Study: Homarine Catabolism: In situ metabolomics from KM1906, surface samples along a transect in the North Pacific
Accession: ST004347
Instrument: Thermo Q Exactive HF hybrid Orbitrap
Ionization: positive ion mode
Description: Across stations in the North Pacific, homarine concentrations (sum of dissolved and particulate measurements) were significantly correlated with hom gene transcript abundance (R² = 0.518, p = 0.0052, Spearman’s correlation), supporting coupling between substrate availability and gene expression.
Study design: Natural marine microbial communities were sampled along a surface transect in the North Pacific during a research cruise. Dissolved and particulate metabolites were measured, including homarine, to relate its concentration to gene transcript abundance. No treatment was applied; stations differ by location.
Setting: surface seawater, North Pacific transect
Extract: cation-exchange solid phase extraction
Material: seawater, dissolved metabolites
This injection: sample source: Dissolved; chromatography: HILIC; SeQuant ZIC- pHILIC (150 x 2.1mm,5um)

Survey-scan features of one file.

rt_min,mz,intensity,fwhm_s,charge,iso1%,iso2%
7.19,98.072,1.4e5,163,-,-,-
7.19,142.080,1.2e5,8,-,-,-
7.24,97.084,3.1e5,21,-,-,-
7.33,171.113,9.7e5,228,-,-,-
7.33,87.092,2.5e5,11,-,-,-
7.35,181.011,4.9e7,22,1,3,-
7.35,180.008,8.9e5,20,-,-,-
7.35,89.108,2.3e5,155,-,-,-
7.36,141.114,1.3e5,87,-,-,-
7.38,75.100,2.0e5,107,-,-,-
7.39,119.992,1.4e5,20,-,-,-
7.39,172.116,8.9e4,187,-,-,-
7.42,128.954,3.7e5,26,-,-,-
7.44,119.069,1.4e5,267,-,-,-
7.47,96.081,3.3e5,6,-,-,-
7.48,167.154,1.5e5,137,-,-,-
7.50,118.087,3.5e7,21,1,5,-
7.50,124.100,1.1e7,20,-,-,-
7.50,123.097,2.8e5,20,-,-,-
7.50,119.084,1.2e5,15,-,-,-
7.51,123.103,1.0e5,17,-,-,-
7.55,72.081,4.8e5,63,-,-,-
7.56,96.081,2.9e5,10,-,-,-
7.59,158.154,5.0e5,27,-,-,-
7.59,133.099,1.5e5,18,-,-,-
7.73,128.071,1.2e5,6,-,-,-
7.73,116.035,1.0e5,11,-,-,-
7.81,128.071,1.8e5,7,1,10,-
7.85,96.081,2.6e5,31,-,-,-
7.85,146.081,1.4e5,16,-,-,-
7.85,111.044,9.3e4,15,-,-,-
7.89,128.071,1.3e5,6,-,-,-
7.94,140.034,2.4e5,16,1,6,-
7.94,127.050,1.5e5,12,-,-,-
8.00,132.102,1.9e5,67,-,-,-
8.00,191.090,1.8e5,18,-,-,-
8.02,208.116,1.8e5,19,-,-,-
8.02,127.050,1.7e5,7,-,-,-
8.04,138.055,3.5e5,19,1,9,-
8.04,112.062,2.0e5,16,-,-,-
8.05,130.159,1.2e5,14,-,-,-
8.07,102.128,1.2e5,88,-,-,-
8.10,141.114,9.0e4,105,-,-,-
8.18,116.107,1.5e5,67,-,-,-
8.24,115.123,2.3e5,35,-,-,-
8.24,139.018,1.5e5,67,-,-,-
8.30,130.159,1.3e5,22,-,-,-
8.30,265.177,9.3e4,92,-,-,-
8.33,177.036,2.6e5,26,-,-,-
8.36,126.895,2.0e5,5,-,-,-
8.38,96.081,2.1e5,50,-,-,-
8.40,162.113,9.1e4,17,-,-,-
8.41,185.067,9.5e4,19,-,-,-
8.43,61.040,2.0e5,29,-,-,-
8.46,87.092,1.8e5,57,-,-,-
8.47,155.054,2.0e6,20,1,4,-
8.47,190.107,5.9e5,183,1,9,-
8.47,124.898,2.9e5,21,-,-,-
8.47,126.895,2.9e5,8,-,-,-
8.47,105.074,1.5e5,126,-,-,-
8.47,200.112,8.7e4,19,-,-,-
8.49,122.081,2.3e6,20,1,5,-
8.55,126.895,2.6e5,9,-,-,-
8.55,139.050,1.2e5,20,-,-,-
8.58,121.032,8.2e5,18,1,5,5
8.60,61.040,2.1e5,128,-,-,-
8.69,80.132,1.2e5,18,-,-,-
8.71,130.159,1.2e5,178,-,-,-
8.75,126.137,4.1e5,16,1,8,-
8.77,72.081,3.9e5,27,-,-,-
8.77,112.062,2.3e5,9,-,-,-
8.77,80.050,9.5e4,97,-,-,-
8.77,120.066,9.2e4,18,-,-,-
8.83,115.123,2.1e5,129,-,-,-
8.83,102.128,1.2e5,148,-,-,-
8.85,111.092,2.9e5,12,-,-,-
8.86,106.087,4.4e5,22,-,-,-
8.88,75.100,1.8e5,32,-,-,-
8.91,128.954,5.0e5,39,-,-,-
8.92,180.984,1.1e5,14,-,-,-
8.96,234.077,7.4e5,228,-,-,-
9.00,122.109,1.5e5,6,-,-,-
9.02,155.082,9.4e4,17,-,-,-
9.03,72.081,3.3e5,14,-,-,-
9.03,62.982,1.9e5,39,-,-,-
9.05,138.974,3.7e5,17,-,-,-
9.05,86.061,2.6e5,153,-,-,-
9.05,183.965,1.7e5,17,-,-,-
9.08,212.095,3.3e6,288,1,8,-
9.10,113.035,3.1e5,17,-,-,-
9.10,95.025,2.6e5,23,-,-,-
9.11,86.061,2.6e5,7,-,-,-
9.11,132.102,1.4e5,7,-,-,-
9.14,116.071,2.7e5,18,-,-,-
9.14,194.118,2.4e5,129,-,-,-
9.17,96.081,1.7e5,46,-,-,-
9.17,121.102,9.4e4,18,-,-,-
9.19,123.115,1.6e6,16,1,7,-
9.19,77.110,1.1e5,15,-,-,-
9.20,104.071,3.3e6,258,-,-,-
9.20,122.109,3.5e5,14,-,-,-
9.20,119.069,1.3e5,111,-,-,-
9.22,75.056,2.0e5,137,-,-,-
9.24,86.061,2.5e5,11,1,7,-
9.28,82.946,1.5e5,24,-,-,-
9.31,112.040,1.9e5,16,-,-,-
9.33,292.036,1.1e5,27,-,-,-
9.33,140.959,9.1e4,43,-,-,-
9.42,80.948,4.2e5,24,-,-,-
9.42,87.092,1.3e5,154,-,-,-
9.50,112.062,9.3e4,16,-,-,-
9.57,132.102,3.0e5,26,1,7,-
9.63,86.061,2.5e5,82,1,6,-
9.63,89.035,2.1e5,16,-,-,-
9.63,75.100,1.7e5,26,-,-,-
9.68,62.982,1.7e5,12,-,-,-
9.70,134.081,1.2e5,16,-,-,-
9.74,75.100,1.7e5,77,-,-,-
9.80,105.074,1.3e5,5,-,-,-
9.82,135.048,7.7e5,15,-,-,-
9.82,162.112,1.2e5,19,-,-,-
9.85,62.982,2.2e5,11,-,-,-
9.87,191.054,4.8e5,15,1,6,6
9.87,213.036,1.1e5,17,-,-,-
9.90,169.072,1.2e6,16,1,5,5
9.90,105.074,1.5e5,80,-,-,-
9.90,152.046,1.1e5,16,-,-,-
9.92,89.108,1.3e5,181,-,-,-
9.95,129.066,2.6e5,11,1,5,-
9.96,111.092,2.2e5,27,-,-,-
9.98,96.081,1.4e5,206,-,-,-
10.06,97.992,1.8e5,89,-,-,-
10.07,236.149,1.9e5,15,1,13,-
10.09,204.053,1.1e5,73,-,-,-
10.09,205.068,9.1e4,18,-,-,-
10.12,62.982,2.1e5,19,-,-,-
10.12,275.991,1.8e5,17,1,13,-
10.29,119.069,1.3e5,31,-,-,-
10.33,72.081,3.1e5,126,-,-,-
10.33,112.062,1.9e5,10,-,-,-
10.39,111.092,1.8e5,10,-,-,-
10.39,141.955,9.2e4,17,-,-,-
10.45,95.025,1.1e5,309,-,-,-
10.50,120.066,8.8e4,19,-,-,-
10.59,111.092,1.8e5,95,-,-,-
10.61,123.041,1.2e5,84,-,-,-
10.67,61.040,2.1e5,10,-,-,-
10.71,132.102,1.2e5,255,-,-,-
10.78,86.061,2.1e5,90,-,-,-
10.87,130.047,7.8e5,17,1,3,5
10.87,174.011,3.2e5,18,-,-,-
10.88,152.029,3.3e5,17,-,-,-
10.94,157.074,6.3e5,21,1,8,-
10.94,111.069,1.7e5,21,1,9,-
10.97,93.074,1.6e6,17,1,4,-
10.99,90.056,1.3e5,15,-,-,-
11.01,137.038,1.0e5,16,-,-,-
11.04,132.077,6.3e5,14,1,4,-
11.04,112.062,2.4e5,12,-,-,-
11.04,309.041,1.5e5,430,-,-,-
11.04,212.074,9.9e4,33,-,-,-
11.04,294.952,9.3e4,322,-,-,-
11.05,64.017,3.9e5,257,-,-,-
11.10,62.061,8.8e5,474,-,-,-
11.12,62.982,2.5e5,59,-,-,-
11.19,95.050,1.1e5,92,-,-,-
11.22,356.881,1.3e5,167,-,-,-
11.26,62.982,2.7e5,7,-,-,-
11.27,119.069,1.5e5,67,-,-,-
11.27,210.998,9.1e4,15,-,-,-
11.33,367.094,2.0e5,279,-,-,-
11.35,147.077,1.4e5,18,-,-,-
11.36,130.050,9.9e4,17,-,-,-
11.40,278.903,2.3e5,170,-,-,-
11.44,146.092,9.4e4,16,-,-,-
11.46,100.113,1.6e5,35,-,-,-
11.51,62.982,2.3e5,5,-,-,-
11.54,431.033,3.7e5,16,-,-,-
11.54,453.015,3.2e5,15,1,15,-
11.57,353.056,2.5e6,15,1,11,2
11.57,375.038,8.4e5,15,1,12,-
11.57,397.020,2.6e5,16,1,14,-
11.57,474.997,1.2e5,16,1,18,-
11.58,103.062,1.2e5,33,-,-,-
11.58,141.047,1.0e5,17,-,-,-
11.62,90.056,1.4e5,16,-,-,-
11.63,62.982,2.3e5,8,-,-,-
11.66,100.113,2.2e5,43,1,8,-
11.66,365.106,1.3e5,105,1,17,-
11.82,106.050,9.7e4,14,-,-,-
11.84,62.982,2.5e5,13,-,-,-
11.84,76.040,1.8e5,16,-,-,-
11.95,72.081,2.7e5,39,-,-,-
11.96,75.100,1.8e5,71,-,-,-
11.96,95.050,1.3e5,67,-,-,-
11.98,112.062,3.1e5,7,-,-,-
11.98,100.076,2.4e5,142,1,7,-
11.98,119.069,1.6e5,17,-,-,-
11.98,85.051,1.1e5,7,-,-,-
11.98,97.040,1.0e5,23,-,-,-
12.01,148.060,2.0e5,14,1,8,-
12.02,60.064,1.8e5,257,-,-,-
12.05,87.092,9.7e4,126,-,-,-
12.07,62.982,3.0e5,12,-,-,-
12.10,218.936,1.4e5,135,-,-,-
12.12,100.076,2.1e5,51,-,-,-
12.16,62.982,3.2e5,31,-,-,-
12.18,300.885,8.8e4,91,-,-,-
12.21,119.069,1.5e5,32,-,-,-
12.27,97.992,3.1e5,235,-,-,-
12.32,75.100,1.7e5,32,-,-,-
12.37,92.037,4.5e5,168,-,-,-
12.41,211.042,4.0e5,17,1,5,-
12.41,399.128,2.5e5,17,-,-,-
12.41,434.137,1.0e5,13,-,-,-
12.41,483.110,9.1e4,13,-,-,-
12.46,461.128,2.0e5,17,-,-,-
12.48,377.146,4.7e6,16,1,1,2
12.48,372.190,2.0e6,16,-,-,-
12.48,376.142,5.8e5,16,-,-,-
12.48,371.187,2.7e5,16,-,-,-
12.48,731.303,1.9e5,9,-,-,-
12.48,393.120,1.4e5,16,-,-,-
12.49,521.180,1.7e5,11,-,-,-
12.58,167.023,4.3e5,13,1,5,-
12.58,189.005,2.3e5,15,-,-,-
12.58,111.092,1.6e5,9,-,-,-
12.58,119.069,1.4e5,29,-,-,-
12.65,195.013,1.7e5,13,-,-,-
12.66,173.031,5.1e5,13,1,3,5
12.66,216.995,3.5e5,13,-,-,-
12.66,238.976,9.5e4,13,-,-,-
12.68,127.025,1.4e5,13,-,-,-
12.77,111.092,1.7e5,41,-,-,-
12.77,75.100,1.6e5,16,-,-,-
12.82,124.087,3.2e5,83,-,-,-
12.82,144.928,1.0e5,77,-,-,-
12.84,168.946,1.0e5,71,-,-,-
12.85,62.982,3.5e5,75,-,-,-
12.87,218.936,1.3e5,72,-,-,-
12.88,128.954,1.2e6,79,-,-,-
12.96,180.044,9.3e4,283,-,-,-
12.98,202.922,9.7e4,74,-,-,-
13.01,162.929,1.0e5,93,-,-,-
13.02,95.050,1.2e5,37,-,-,-
13.09,75.100,1.5e5,15,-,-,-
13.12,100.076,1.8e5,22,-,-,-
13.13,396.916,1.8e5,102,-,-,-
13.15,400.888,2.6e5,80,-,-,-
13.17,61.040,2.6e5,148,-,-,-
13.36,112.062,2.0e5,13,-,-,-
13.37,75.100,1.6e5,20,-,-,-
13.39,72.081,2.5e5,35,-,-,-
13.43,100.076,2.0e5,19,-,-,-
13.46,60.064,1.7e5,172,-,-,-
13.48,98.072,1.9e5,315,-,-,-
13.59,75.100,1.5e5,25,-,-,-
13.73,111.092,1.7e5,104,-,-,-
13.73,144.982,1.7e5,79,-,-,-
13.75,474.894,9.7e4,101,-,-,-
13.83,391.961,1.1e5,106,-,-,-
13.90,124.087,2.9e5,54,-,-,-
13.90,268.947,1.0e5,18,-,-,-
13.94,246.965,4.3e5,16,1,7,-
13.94,287.991,2.9e5,16,1,13,-
13.95,470.940,1.1e5,13,1,18,13
14.03,100.076,1.9e5,27,-,-,-
14.05,112.062,1.1e5,16,-,-,-
14.08,100.076,1.9e5,14,-,-,-
14.09,62.982,2.6e5,23,-,-,-
14.12,75.100,1.7e5,28,-,-,-
14.20,134.967,1.6e5,10,-,-,-
14.20,156.949,1.2e5,10,-,-,-
14.27,164.921,3.8e5,11,-,-,-
14.31,142.939,6.3e5,29,-,-,-
14.31,382.837,1.0e5,10,-,-,-
14.33,220.916,1.2e5,26,-,-,-
14.34,183.965,1.6e5,15,-,-,-
14.45,137.983,2.9e5,20,-,-,-
14.45,478.010,9.0e4,10,-,-,-
14.47,133.028,5.2e5,13,-,-,-
14.47,248.022,2.9e5,12,-,-,-
14.47,597.959,1.1e5,12,-,-,-
14.47,482.965,1.1e5,12,-,-,-
14.47,363.016,9.7e4,12,-,-,-
14.48,593.004,1.2e5,9,-,-,-
14.48,367.971,1.1e5,15,-,-,-
14.52,252.977,2.3e5,18,-,-,-
14.58,257.933,1.9e5,20,-,-,-
14.58,260.001,9.0e4,30,-,-,-
14.60,262.888,3.9e5,10,-,-,-
14.64,164.921,3.9e5,10,-,-,-
14.64,100.076,2.0e5,23,-,-,-
14.64,72.081,1.9e5,79,-,-,-
14.64,112.062,1.7e5,15,-,-,-
14.79,92.037,3.0e5,71,-,-,-
14.80,100.076,2.0e5,9,-,-,-
14.87,62.982,2.8e5,31,-,-,-
14.87,75.100,1.6e5,55,-,-,-
14.88,272.970,1.2e5,187,-,-,-
14.90,119.069,1.7e5,115,-,-,-
14.91,64.017,2.0e5,172,-,-,-
15.04,115.123,1.0e5,36,-,-,-
15.04,474.894,1.0e5,181,-,-,-
15.05,400.888,2.2e5,185,-,-,-
15.07,98.072,1.7e5,266,-,-,-
15.07,144.982,1.5e5,17,-,-,-
15.16,322.910,9.6e4,183,-,-,-
15.35,95.050,1.9e5,69,-,-,-
15.37,72.081,2.0e5,65,-,-,-
15.37,112.062,1.9e5,16,-,-,-
15.38,141.000,3.2e5,312,-,-,-
15.38,119.069,2.0e5,143,-,-,-
15.40,124.087,2.8e5,40,-,-,-
15.43,144.982,1.4e5,115,-,-,-
15.46,86.061,1.0e5,33,-,-,-
15.53,124.087,2.7e5,35,-,-,-
15.53,62.982,2.1e5,4,-,-,-
15.65,391.961,1.7e5,181,1,28,-
15.68,396.916,1.9e5,184,-,-,-
15.86,62.982,1.8e5,4,-,-,-
16.08,62.982,1.8e5,15,-,-,-
16.10,124.087,2.4e5,9,-,-,-
16.19,72.081,2.0e5,20,-,-,-
16.19,112.062,1.8e5,14,-,-,-
16.21,100.076,2.2e5,221,-,-,-
16.21,156.991,1.1e5,5,-,-,-
16.24,92.037,2.8e5,29,-,-,-
16.24,62.982,2.0e5,7,-,-,-
16.35,124.087,2.3e5,29,-,-,-
16.40,62.982,2.1e5,10,-,-,-
16.63,62.982,2.2e5,15,-,-,-
16.74,111.092,1.4e5,12,-,-,-
16.79,92.037,2.5e5,24,-,-,-
16.89,62.982,2.2e5,14,-,-,-
16.89,124.087,1.9e5,7,-,-,-
16.90,95.050,1.9e5,29,-,-,-
16.97,62.982,2.2e5,5,-,-,-
17.00,92.037,2.8e5,68,-,-,-
17.00,124.087,2.0e5,6,-,-,-
17.32,124.087,2.2e5,32,-,-,-
17.33,95.050,1.9e5,32,-,-,-
17.49,75.100,1.2e5,69,-,-,-
17.53,64.016,1.8e5,20,-,-,-
17.56,111.092,1.3e5,17,-,-,-
17.56,162.929,1.0e5,88,-,-,-
17.57,128.954,9.5e5,97,-,-,-
17.64,62.982,2.7e5,42,-,-,-
17.78,307.946,1.2e5,20,-,-,-
17.83,546.751,1.7e5,16,-,-,-
17.84,274.959,8.2e5,13,-,-,-
17.84,524.769,2.5e5,13,-,-,-
17.84,360.906,1.5e5,17,1,10,-
17.84,776.739,9.0e4,9,-,-,-
17.86,257.933,6.8e6,13,1,0,2
17.86,514.859,7.9e5,11,-,-,-
17.86,519.814,5.4e5,12,-,-,-
17.86,335.910,1.6e5,16,-,-,-
17.86,541.796,1.3e5,13,-,-,-
17.86,536.841,1.2e5,12,-,-,-
17.87,262.888,2.0e6,18,1,0,2
17.87,284.870,8.3e5,21,-,-,-
17.87,279.915,4.4e5,17,-,-,-
17.87,141.000,3.2e5,120,-,-,-
17.87,95.050,2.4e5,37,-,-,-
17.87,303.915,1.4e5,17,-,-,-
17.87,497.832,1.3e5,11,-,-,-
17.90,111.092,1.2e5,16,-,-,-
17.92,325.897,2.3e5,21,-,-,-
17.94,340.865,1.3e5,19,-,-,-
17.97,306.852,2.3e5,22,-,-,-
18.00,92.037,2.2e5,24,-,-,-
18.05,119.069,1.7e5,49,-,-,-
18.22,97.992,2.9e5,233,-,-,-
18.22,124.087,2.0e5,34,-,-,-
18.30,112.062,1.6e5,19,-,-,-
18.31,72.081,1.9e5,127,-,-,-
18.31,359.881,9.2e4,13,-,-,-
18.33,337.899,5.1e5,13,-,-,-
18.33,342.855,2.2e5,14,-,-,-
18.33,364.837,1.9e5,12,-,-,-
18.33,354.926,1.5e5,12,-,-,-
18.36,62.061,3.4e5,63,-,-,-
18.41,92.037,2.0e5,11,-,-,-
18.44,95.050,2.3e5,21,-,-,-
18.58,92.037,2.0e5,13,-,-,-
18.82,95.050,2.4e5,14,-,-,-
18.96,92.037,2.1e5,22,-,-,-
18.97,124.087,2.0e5,41,-,-,-
19.08,62.061,3.3e5,30,-,-,-
19.11,95.050,2.7e5,22,-,-,-
19.19,98.072,1.5e5,10,-,-,-
19.22,92.037,2.0e5,8,-,-,-
19.37,92.037,1.7e5,162,-,-,-
19.49,62.061,3.2e5,8,-,-,-
19.51,100.076,2.3e5,111,-,-,-
19.51,72.081,2.0e5,158,-,-,-
19.51,112.062,1.9e5,14,-,-,-
19.51,119.069,1.8e5,82,-,-,-
19.58,124.087,1.9e5,20,-,-,-
